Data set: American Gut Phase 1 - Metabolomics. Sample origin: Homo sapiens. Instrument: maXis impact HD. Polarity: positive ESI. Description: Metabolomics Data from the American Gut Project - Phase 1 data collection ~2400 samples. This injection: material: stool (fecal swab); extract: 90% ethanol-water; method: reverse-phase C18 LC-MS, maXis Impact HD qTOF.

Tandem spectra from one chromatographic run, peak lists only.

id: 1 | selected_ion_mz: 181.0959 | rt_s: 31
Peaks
181.0947  100
171.0130  9
167.0445  5
163.0859  13
163.0257  8
159.9635  5
143.0267  4
140.0599  10
139.9612  7
131.9618  8
126.0257  5
121.0405  6
107.0686  7
106.0621  6
97.9664  14
84.0452  6
$$$$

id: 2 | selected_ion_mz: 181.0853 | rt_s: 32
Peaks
168.0588  18
167.9756  21
167.0371  43
165.0440  21
164.0671  23
163.1209  20
163.0848  100
159.9654  35
158.0298  17
153.0006  18
149.1269  15
141.9598  14
139.9624  28
137.1040  17
109.0285  17
102.0079  28
84.9598  19
$$$$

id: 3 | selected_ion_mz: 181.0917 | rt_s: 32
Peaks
179.0795  7
177.9775  15
176.9852  14
164.0909  5
164.0670  7
163.1250  8
163.0855  100
159.9678  18
158.9733  4
157.9725  6
141.9543  9
140.1413  4
139.1456  6
138.0577  9
136.0719  6
135.0328  4
134.9589  7
121.0643  5
111.9693  8
108.0507  6
$$$$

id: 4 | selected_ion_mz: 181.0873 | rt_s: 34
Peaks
167.0453  12
163.0870  100
163.0597  13
162.8511  6
159.9750  7
156.9792  9
154.9676  6
152.0073  6
141.9565  14
140.9603  9
136.0760  11
127.0246  9
126.0272  6
120.0405  9
97.9656  6
$$$$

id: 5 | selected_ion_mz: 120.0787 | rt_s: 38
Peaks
120.0792  100
118.0667  6
110.0764  3
103.0524  18
96.9951  5
$$$$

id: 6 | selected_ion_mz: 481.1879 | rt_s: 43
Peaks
481.1903  100
479.1960  7
467.1549  6
459.8239  7
453.2180  8
433.0611  7
411.9987  7
404.0497  6
403.8977  10
391.0623  9
369.8577  6
350.8975  6
345.1162  9
344.9140  5
325.9982  6
300.9664  8
289.9380  7
282.0299  14
261.0202  6
253.0082  8
189.0094  11
163.0161  8
88.9212  11
$$$$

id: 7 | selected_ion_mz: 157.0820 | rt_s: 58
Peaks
157.0825  100
151.9766  7
135.9409  5
133.0064  10
128.9496  10
128.0189  7
126.0428  7
125.0021  35
111.0526  5
$$$$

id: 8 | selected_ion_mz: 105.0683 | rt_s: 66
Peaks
105.0693  100
95.0445  8
$$$$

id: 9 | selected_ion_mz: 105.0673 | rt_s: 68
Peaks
105.0686  100
103.0479  7
79.0513  15
$$$$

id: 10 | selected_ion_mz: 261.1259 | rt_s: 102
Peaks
254.9587  94
238.8702  97
237.9072  84
226.9091  90
217.0418  87
199.8468  68
197.1169  81
191.0860  100
$$$$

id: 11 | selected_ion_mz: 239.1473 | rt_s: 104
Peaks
239.1460  100
227.9781  7
216.9124  7
195.0830  8
181.9948  9
181.0089  10
177.1081  23
134.0755  7
133.0844  31
120.9763  10
107.0719  15
89.0569  58
$$$$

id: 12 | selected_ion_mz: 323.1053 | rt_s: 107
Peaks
323.1064  6
321.2073  5
319.6808  11
314.9203  10
299.0199  8
295.1041  14
278.0942  11
277.0943  100
275.7399  6
274.9574  10
268.1173  7
266.8825  8
265.1799  6
252.0854  7
251.0843  38
233.0677  22
232.9832  6
231.0753  5
220.9862  5
208.0589  7
207.0524  22
182.0912  7
163.0262  6
162.9994  6
138.0520  7
133.9324  6
132.0056  8
103.9761  6
$$$$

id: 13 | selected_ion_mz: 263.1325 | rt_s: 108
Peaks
263.1351  34
261.1302  100
261.0707  3
259.0287  3
239.9935  2
222.9625  2
217.1566  2
125.9643  2
$$$$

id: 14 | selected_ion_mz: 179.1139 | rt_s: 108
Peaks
179.1160  100
165.0459  11
142.9632  9
125.9631  6
119.0800  4
119.0490  5
109.9695  6
91.0516  8
76.0184  9
$$$$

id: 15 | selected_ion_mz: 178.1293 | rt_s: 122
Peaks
178.1287  100
162.9922  7
158.9617  6
154.9383  6
150.0114  7
149.1052  17
137.1323  5
129.9523  5
119.0479  14
$$$$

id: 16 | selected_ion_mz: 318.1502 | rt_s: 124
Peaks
318.1512  100
316.2166  8
299.1985  5
277.0053  7
275.1044  4
267.8886  4
263.1462  20
255.0157  4
243.1110  6
214.9847  9
187.0549  8
185.0491  8
178.0694  5
176.0869  7
159.0254  7
158.0768  5
149.0555  8
141.0646  8
137.0065  9
$$$$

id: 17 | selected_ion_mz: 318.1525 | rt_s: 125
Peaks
318.1513  100
316.1989  19
316.1632  11
298.1411  8
292.9036  7
278.1497  8
276.9594  10
276.1369  7
265.0817  7
264.1617  11
263.1430  11
259.1192  9
230.8974  6
227.1734  7
223.9397  12
222.0307  7
217.1220  6
214.0672  8
207.0544  8
200.9792  6
200.0733  8
196.9019  7
196.0573  7
180.1284  10
176.1026  15
131.0806  8
118.0830  7
86.0935  7
$$$$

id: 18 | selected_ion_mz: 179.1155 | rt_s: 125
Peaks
179.1166  100
153.0662  3
149.1087  6
147.0776  5
133.0995  6
119.0472  12
108.9578  6
91.0525  5
86.0810  6
84.9574  5
$$$$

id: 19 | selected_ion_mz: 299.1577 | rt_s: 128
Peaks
299.1567  3
284.1750  6
283.1738  100
195.1191  3
177.1114  9
133.0847  19
89.0580  28
$$$$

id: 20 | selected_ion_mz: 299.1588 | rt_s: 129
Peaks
299.1590  3
284.1785  6
283.1732  100
239.1477  2
195.1214  3
177.1101  13
133.0839  23
103.0367  2
89.0580  26
$$$$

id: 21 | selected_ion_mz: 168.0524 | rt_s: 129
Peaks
168.0524  100
147.0328  7
143.9953  14
133.0359  8
131.0481  14
126.0412  22
118.9994  14
117.0400  15
113.0328  9
84.9574  33
$$$$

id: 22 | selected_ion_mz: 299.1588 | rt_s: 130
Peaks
299.1573  5
284.1756  10
283.1734  100
239.1445  3
221.1359  3
195.1183  4
182.0780  2
177.1126  13
133.0830  31
103.0731  2
103.0370  11
89.0573  37
87.0418  4
$$$$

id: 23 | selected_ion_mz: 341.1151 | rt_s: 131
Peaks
341.1155  100
339.1225  7
327.0526  9
321.1151  7
316.0716  6
300.0090  8
297.1553  7
296.1565  8
258.0639  6
250.0106  5
200.1299  10
193.0553  15
155.9714  11
140.0641  7
131.0730  8
$$$$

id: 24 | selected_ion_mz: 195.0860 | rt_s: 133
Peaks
195.0855  100
181.0320  5
170.9589  6
154.9366  6
138.0628  19
136.0831  6
135.0421  7
107.0468  6
89.0586  6
$$$$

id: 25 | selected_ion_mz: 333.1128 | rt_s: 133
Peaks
333.1153  100
317.1247  8
314.1697  5
312.0410  6
312.0028  5
310.9488  4
308.9825  5
287.1094  5
282.0313  6
276.1118  7
275.1078  8
258.0775  5
254.8932  9
253.1548  4
252.9652  4
251.0777  11
250.9369  5
239.0692  4
227.1994  6
215.1393  7
203.0553  9
190.9050  5
165.0900  6
130.9960  6
81.0562  9
$$$$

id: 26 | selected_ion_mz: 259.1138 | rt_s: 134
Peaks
259.1158  100
244.0432  9
236.9276  9
209.8060  5
205.0871  6
199.9780  5
198.9260  8
184.0046  7
178.9490  7
177.1502  9
167.0141  8
144.0681  13
104.9082  7
$$$$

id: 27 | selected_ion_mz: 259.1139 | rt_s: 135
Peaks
259.1131  100
252.9060  7
240.2651  10
235.0394  10
219.0140  13
217.1133  6
213.1525  13
213.1311  13
203.9362  8
181.0316  7
180.0623  9
171.0547  7
153.0902  6
152.0535  5
140.1003  8
116.0770  16
76.0392  7
$$$$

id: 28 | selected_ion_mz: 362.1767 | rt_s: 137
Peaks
362.1801  100
360.2581  6
359.1665  6
347.0173  4
343.2237  4
342.2003  6
338.0911  8
337.2116  7
337.0165  5
306.9511  7
303.9128  6
280.1493  8
275.1059  5
274.0788  5
265.0686  7
256.0962  5
226.9539  5
217.0389  5
200.1468  9
158.9586  9
138.0477  4
133.0708  7
119.9554  7
118.0838  6
$$$$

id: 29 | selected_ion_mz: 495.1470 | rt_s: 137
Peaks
495.1419  100
493.2251  8
478.0443  7
475.2172  7
471.2045  9
467.7546  9
450.1659  9
437.9942  9
426.9334  10
424.1945  8
416.9339  8
415.1978  9
378.1148  8
376.1961  8
375.1962  7
372.8336  8
371.1375  8
337.2130  12
331.0578  8
301.0444  9
267.0372  12
266.1233  8
265.0960  7
254.8807  12
247.0545  7
244.1472  8
216.1503  8
136.9301  10
$$$$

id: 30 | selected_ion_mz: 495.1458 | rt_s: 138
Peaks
495.1453  100
493.1614  6
492.1845  6
463.9885  6
455.9560  6
455.4264  6
450.5219  6
434.1830  5
417.1961  5
376.2065  6
375.2000  22
367.9451  6
364.8374  5
359.2481  7
335.1154  6
326.8757  7
321.1194  6
313.9989  5
310.1389  5
283.1070  10
245.9549  7
240.0602  8
227.0450  7
186.9413  5
170.0594  5
156.0736  6
151.0321  9
142.9385  5
$$$$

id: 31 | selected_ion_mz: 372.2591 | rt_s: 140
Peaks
372.2554  66
360.1197  9
357.1384  8
353.1263  6
351.0210  8
350.1170  7
348.9692  6
344.8716  7
328.2085  15
327.2018  100
326.9172  9
326.0561  6
324.0409  6
309.1519  9
301.1688  9
301.0003  7
293.1623  7
283.1761  6
253.0847  7
240.1152  6
238.9679  9
235.1107  7
228.0107  6
216.1430  7
177.1127  14
163.0892  9
103.0365  11
89.0558  7
$$$$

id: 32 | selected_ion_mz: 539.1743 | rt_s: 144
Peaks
539.1768  100
536.1518  16
495.0575  10
491.7866  8
488.6798  7
481.7783  9
475.2356  10
453.5170  11
449.0706  10
445.2058  7
437.2332  7
432.7510  12
419.2252  16
400.1337  9
398.8894  11
360.6723  18
331.0798  14
295.0544  12
293.1463  7
292.0193  10
290.1513  9
284.9867  8
271.2143  12
247.0036  11
245.0195  10
223.1055  8
207.0832  10
126.0878  12
$$$$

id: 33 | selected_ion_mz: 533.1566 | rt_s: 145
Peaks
533.1564  20
496.5998  5
491.2273  4
454.0912  6
453.1952  5
451.2457  5
445.0330  8
439.2396  6
438.2402  6
437.2356  100
419.2198  10
416.7914  9
414.7656  6
413.3179  7
413.1227  5
400.0302  4
374.9558  6
365.1490  5
350.1372  6
322.1083  4
254.9877  5
251.0798  7
209.0444  5
207.0072  4
177.0389  4
164.9396  6
128.0659  5
121.0703  4
$$$$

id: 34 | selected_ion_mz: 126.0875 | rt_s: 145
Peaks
126.0887  100
108.0389  8
102.9668  6
85.0676  9
84.9578  37
83.0851  19
$$$$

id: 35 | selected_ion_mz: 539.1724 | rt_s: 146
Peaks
539.1760  100
537.1863  8
535.6664  8
532.6212  7
524.9229  8
523.2398  5
516.0330  6
510.5383  6
507.1542  7
500.1224  5
491.1161  7
470.1035  6
459.1579  7
456.7435  8
442.0110  6
439.2415  6
437.2315  7
389.0387  6
380.1014  5
370.0716  7
360.9716  8
349.1482  5
341.2283  5
341.0965  7
197.0254  5
172.0702  10
126.0421  6
121.0621  11
$$$$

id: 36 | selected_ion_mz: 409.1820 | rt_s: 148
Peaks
409.1825  100
407.1850  18
384.0362  3
377.2429  3
371.9492  3
366.2134  3
365.1365  3
364.1781  3
359.2493  4
343.1400  3
327.7975  3
307.1180  3
294.9897  4
277.0909  7
271.9928  3
251.0738  4
240.9910  2
237.1609  3
236.0327  4
216.1086  3
201.1566  3
193.0820  3
187.0284  3
177.9377  3
171.1423  3
159.1077  4
156.0070  5
147.0947  4
$$$$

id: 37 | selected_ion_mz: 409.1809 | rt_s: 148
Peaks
409.1808  100
407.1923  17
393.0184  2
392.2392  3
391.2050  3
380.0353  2
365.1769  2
363.2462  2
360.9730  2
349.2342  2
349.1816  1
341.8846  2
331.1833  2
329.1311  1
326.8961  3
321.1126  2
305.9506  2
299.0116  2
246.0834  2
228.9179  3
222.0062  3
218.1580  2
211.0283  2
195.9533  3
162.1260  1
145.0144  1
137.0591  2
84.9609  2
$$$$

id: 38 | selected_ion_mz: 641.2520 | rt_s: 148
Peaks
372.2308  18
371.2248  100
371.1428  2
273.0352  3
272.0317  2
271.0316  14
239.1548  4
177.1126  19
156.0094  8
133.0842  29
89.0585  18
$$$$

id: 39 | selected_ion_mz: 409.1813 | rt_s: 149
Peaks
409.1831  28
407.1874  100
349.1813  18
$$$$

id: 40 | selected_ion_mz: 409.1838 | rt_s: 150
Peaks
409.1822  10
407.1883  100
349.1827  12
$$$$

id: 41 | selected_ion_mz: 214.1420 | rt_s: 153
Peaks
214.1423  100
212.0080  10
209.0527  7
197.1189  13
191.0249  6
179.1277  9
179.1073  7
178.1160  12
155.9728  9
143.9928  7
143.9696  13
136.1027  9
124.0779  25
120.0810  8
105.0449  9
$$$$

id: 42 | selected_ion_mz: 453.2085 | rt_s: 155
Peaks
453.2103  100
451.2161  14
451.1415  1
450.3295  1
395.0937  2
388.1947  1
385.1838  2
377.2472  1
370.8604  1
366.9900  2
353.9932  1
353.7968  1
350.0574  1
338.1599  2
313.1941  1
304.0946  1
302.8866  2
265.1133  2
253.1477  1
253.1043  2
246.0228  2
236.9600  2
226.9221  2
204.0440  2
188.0782  1
178.8611  2
171.0275  2
163.1427  1
$$$$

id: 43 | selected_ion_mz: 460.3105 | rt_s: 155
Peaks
460.3161  100
427.0284  7
417.2672  7
416.2674  8
415.2534  69
415.0695  8
383.1853  7
367.2090  6
353.1185  5
351.1763  5
336.9924  6
322.0923  7
311.8298  8
309.1779  7
283.1023  7
281.1368  6
256.9749  8
249.1470  5
228.9020  7
223.1533  7
204.9152  7
178.1164  5
177.1122  6
175.0891  5
165.1000  6
135.1002  7
133.0840  24
121.0242  8
$$$$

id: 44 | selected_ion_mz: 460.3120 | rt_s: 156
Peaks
460.3115  100
445.1037  7
435.9533  6
431.9969  4
416.2545  25
415.2528  66
413.1227  5
388.9705  4
371.2217  7
362.1497  4
343.0616  4
327.1984  7
308.1227  7
299.0743  5
296.9268  6
268.8247  4
240.9277  5
239.1543  4
228.0979  5
217.1582  6
215.1005  6
195.0598  5
190.8723  7
177.1083  12
133.0855  14
131.0682  7
120.0864  8
89.0575  10
$$$$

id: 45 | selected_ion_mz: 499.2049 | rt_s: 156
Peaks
497.2557  17
482.1685  5
460.1609  6
457.0778  5
455.1974  5
454.2070  18
453.1997  100
441.9947  6
409.1566  9
383.1584  5
377.1794  8
366.1526  5
365.1452  9
363.9097  5
340.0158  7
335.1102  6
321.1077  5
295.1075  8
287.0243  7
277.0958  11
259.0950  6
251.0688  8
233.0723  18
216.0279  5
215.9865  6
189.0476  11
134.0856  6
126.0857  6
$$$$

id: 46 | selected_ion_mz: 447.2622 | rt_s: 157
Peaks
447.2635  11
431.2321  3
430.2355  19
429.2331  100
411.2220  7
393.2072  9
385.2014  3
384.2299  3
383.2263  5
367.1895  2
323.1678  3
265.1641  4
235.1174  6
221.1377  5
207.1207  3
191.0910  7
177.1111  14
175.0941  2
147.0627  4
133.0840  20
131.0688  7
119.0676  2
103.0735  3
103.0367  40
89.0577  19
87.0413  16
$$$$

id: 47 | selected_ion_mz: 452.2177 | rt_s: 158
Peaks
452.2172  100
395.2122  5
394.2119  7
393.2075  60
$$$$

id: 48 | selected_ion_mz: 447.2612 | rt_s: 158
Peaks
447.2642  8
431.2349  5
430.2350  26
429.2317  100
429.1638  4
411.2263  4
393.2066  9
383.2269  3
341.1774  3
323.1744  3
283.1794  3
279.1420  4
235.1161  8
221.1350  8
219.1196  4
207.1193  4
191.0887  7
177.1116  11
175.0959  4
147.0643  6
134.0803  2
133.0841  26
131.0678  11
121.0508  2
104.0415  2
103.0373  43
89.0580  36
87.0413  9
$$$$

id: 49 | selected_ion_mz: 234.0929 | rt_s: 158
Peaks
234.0942  100
229.0749  6
226.0688  6
222.0390  8
215.9073  8
215.0177  8
214.9030  8
205.0911  14
205.0035  8
199.0232  9
193.9280  6
192.9365  8
192.8614  9
190.0683  9
187.0013  6
186.0913  6
183.0776  32
181.0641  16
174.0685  17
168.0507  7
161.0638  14
160.9191  5
157.0497  5
147.0750  12
147.0353  11
139.0539  19
132.9597  7
125.0241  7
$$$$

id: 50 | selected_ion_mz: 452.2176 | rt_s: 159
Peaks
452.2166  100
407.3801  3
394.2115  8
393.2084  62
387.8792  3
305.1492  3
$$$$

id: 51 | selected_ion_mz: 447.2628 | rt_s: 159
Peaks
447.2621  22
430.2382  16
429.2308  100
411.2278  9
393.2083  19
385.2114  3
384.2350  2
383.2268  4
341.1741  3
320.0356  3
295.1775  3
245.1074  2
235.1116  4
221.1389  5
207.1357  2
191.0893  5
177.1106  12
175.0951  8
161.1355  2
147.0637  13
134.0909  5
133.0825  31
131.0682  10
119.0701  3
104.0446  3
103.0367  44
89.0584  32
87.0433  5
$$$$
